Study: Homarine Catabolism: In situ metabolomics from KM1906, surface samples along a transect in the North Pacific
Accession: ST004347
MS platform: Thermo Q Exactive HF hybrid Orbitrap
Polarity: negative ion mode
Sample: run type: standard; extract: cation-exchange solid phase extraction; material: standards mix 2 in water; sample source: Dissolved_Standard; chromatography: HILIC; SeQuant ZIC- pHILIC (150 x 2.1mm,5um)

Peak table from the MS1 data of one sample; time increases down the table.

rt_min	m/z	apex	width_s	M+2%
7.36	175.097	6.7e4	21	-
7.37	85.028	3.9e5	8	-
7.37	466.069	3.3e5	18	-
7.37	392.029	2.3e5	25	-
7.37	205.867	1.0e5	8	-
7.37	147.066	5.2e4	8	-
7.39	142.050	4.1e5	26	-
7.39	585.216	3.2e5	16	-
7.39	202.072	2.8e5	21	-
7.39	119.034	1.1e5	75	-
7.39	243.197	8.5e4	16	-
7.39	196.866	6.5e4	10	-
7.39	116.079	6.4e4	25	-
7.39	232.924	6.4e4	16	-
7.39	285.244	5.9e4	27	-
7.40	212.017	1.2e5	63	-
7.40	212.835	9.4e4	23	-
7.40	215.165	7.9e4	11	-
7.40	94.992	6.6e4	5	-
7.40	93.017	6.5e4	31	-
7.42	61.001	1.9e5	5	-
7.42	189.113	6.7e4	5	-
7.43	235.953	1.4e5	20	-
7.43	143.034	8.2e4	14	-
7.43	249.977	7.6e4	14	-
7.45	188.939	5.8e4	15	-
7.48	254.065	6.5e4	17	-
7.48	144.110	6.5e4	58	-
7.51	224.763	1.3e5	27	-
7.51	185.118	7.3e4	39	-
7.51	172.142	6.1e4	12	-
7.51	72.008	5.4e4	7	-
7.52	100.985	2.6e5	67	-
7.52	180.841	7.5e4	25	-
7.54	167.851	4.2e5	26	-
7.54	140.918	3.4e5	19	-
7.54	303.681	2.7e5	11	-
7.54	301.683	2.2e5	11	-
7.54	332.860	1.9e5	18	-
7.54	258.783	8.5e4	16	-
